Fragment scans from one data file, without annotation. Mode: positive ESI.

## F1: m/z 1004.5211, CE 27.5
strong (>30%): 107.0495
weak (<5%): 157.0650

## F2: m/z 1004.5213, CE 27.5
strong (>30%): 107.0496
weak (<5%): 79.0549 157.0648

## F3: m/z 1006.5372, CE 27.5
strong (>30%): 107.0496
medium (5-30%): 369.2791
weak (<5%): 133.0649 435.2893 477.3006

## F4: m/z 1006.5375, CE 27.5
strong (>30%): 107.0496
medium (5-30%): 369.2791
weak (<5%): 133.0650

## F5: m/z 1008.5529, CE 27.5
strong (>30%): 107.0496
medium (5-30%): 371.2948 133.0649
weak (<5%): 479.3159

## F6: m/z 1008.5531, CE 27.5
strong (>30%): 107.0496
medium (5-30%): 371.2949 133.0650
weak (<5%): 437.3056 479.3159

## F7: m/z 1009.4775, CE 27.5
strong (>30%): 107.0496 1009.4769 741.3824 213.0735
medium (5-30%): 481.1684 903.4340 445.2560 79.0551
weak (<5%): 108.0530 516.3221

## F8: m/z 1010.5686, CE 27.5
strong (>30%): 107.0496
weak (<5%): 429.3215

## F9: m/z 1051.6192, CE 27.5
strong (>30%): 537.3039

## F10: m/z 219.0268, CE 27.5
strong (>30%): 98.9758 219.0269 101.0089 119.0194
medium (5-30%): 210.8914

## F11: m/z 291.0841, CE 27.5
strong (>30%): 291.0819
medium (5-30%): 56.9656 98.9759 211.0835 265.8216

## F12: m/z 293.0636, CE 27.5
strong (>30%): 293.0635
medium (5-30%): 70.9763
weak (<5%): 153.1630 181.7885

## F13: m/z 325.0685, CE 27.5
strong (>30%): 145.0762 163.0874 85.0291 195.0219 248.1366 69.0342 75.0602 81.0345 124.1314

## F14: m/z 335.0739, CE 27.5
strong (>30%): 335.0744
weak (<5%): 85.0287 215.1099 220.7785 310.8091

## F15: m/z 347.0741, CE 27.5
strong (>30%): 347.0758 84.0814 85.0289 129.1028 86.0971 61.0292 98.9758 56.9657 132.1025 72.0818
medium (5-30%): 130.0863 116.0709 185.0566 265.1916 266.0649 78.0396

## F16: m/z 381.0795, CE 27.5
strong (>30%): 381.0794
medium (5-30%): 69.3075 69.3035
weak (<5%): 146.2564 196.4371 240.6486 121.3464 62.2784 78.6391 213.4385 79.7905 68.7031 76.6990 184.9608

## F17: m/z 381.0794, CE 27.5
strong (>30%): 381.0793
medium (5-30%): 219.0260
weak (<5%): 123.8886 219.2805 241.0476

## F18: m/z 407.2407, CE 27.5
strong (>30%): 407.2408
weak (<5%): 81.0705 70.0658 107.0858 337.1649 55.0551 79.0551 93.0704 95.0861 109.1015 119.0857 301.2909

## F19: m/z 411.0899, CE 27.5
strong (>30%): 411.0902
weak (<5%): 67.9636 277.1430 248.8253

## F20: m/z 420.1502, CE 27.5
strong (>30%): 107.0496

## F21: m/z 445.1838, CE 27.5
strong (>30%): 445.1840
medium (5-30%): 98.9760
weak (<5%): 107.0497 69.0342 85.0289 97.0290 56.9656 361.0243 287.0557 84.0451 102.9692 86.0605 86.0973 123.0440 110.9753 116.9870 145.0504 203.0419

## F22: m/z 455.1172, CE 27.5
strong (>30%): 455.1169
medium (5-30%): 112.8962
weak (<5%): 413.8755 84.9650

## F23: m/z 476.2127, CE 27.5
strong (>30%): 107.0496

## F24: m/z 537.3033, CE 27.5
strong (>30%): 537.3038
weak (<5%): 69.2853 203.0529

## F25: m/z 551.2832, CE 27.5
strong (>30%): 551.2830
weak (<5%): 389.2299 107.0495 81.0706 91.0547 105.0702 70.0657 107.0860 55.0552 67.0550 69.0707 131.0491 95.0496 109.0286 119.0861 415.1145

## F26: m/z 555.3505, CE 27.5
strong (>30%): 555.3501
weak (<5%): 81.0704 95.0862 105.0704 55.0550 83.0860 119.0859 67.0550 93.0706 69.0708 91.0548 95.0495 109.1020 135.1165 203.0521 79.0549 131.0849 133.1017

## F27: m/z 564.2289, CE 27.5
strong (>30%): 107.0496

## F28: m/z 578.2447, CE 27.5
strong (>30%): 107.0496

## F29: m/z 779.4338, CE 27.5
strong (>30%): 779.4337
weak (<5%): 107.0497 67.0548 130.9434 70.0659 367.8583

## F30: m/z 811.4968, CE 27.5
strong (>30%): 811.4967
weak (<5%): 389.2313 463.2667 519.2928 67.0549 107.0493 533.2671 685.6959 79.0551 91.0549 117.0691 393.2671 716.9630 73.1035 132.1381 165.1930 233.2539

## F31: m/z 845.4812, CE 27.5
strong (>30%): 845.4811
weak (<5%): 107.0493 81.0707 67.0548 93.0705 138.1783 95.0863 91.0549

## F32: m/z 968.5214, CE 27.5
strong (>30%): 107.0496
weak (<5%): 387.2743

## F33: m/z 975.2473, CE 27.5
strong (>30%): 345.0456 633.1303
medium (5-30%): 471.0774 387.0561 549.1093 363.0562 423.0562 651.1403 369.0457 813.1935 381.0456 399.0562 245.0510 411.0560 327.0344
weak (<5%): 309.0221

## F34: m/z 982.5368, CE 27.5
strong (>30%): 107.0495
medium (5-30%): 401.2898

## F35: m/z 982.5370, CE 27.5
strong (>30%): 107.0496
medium (5-30%): 401.2900

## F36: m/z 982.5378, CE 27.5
strong (>30%): 107.0495
weak (<5%): 79.0549

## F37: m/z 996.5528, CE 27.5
strong (>30%): 107.0495
weak (<5%): 415.3057

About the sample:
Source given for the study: Bletilla striata
Mass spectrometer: Q Exactive
Project: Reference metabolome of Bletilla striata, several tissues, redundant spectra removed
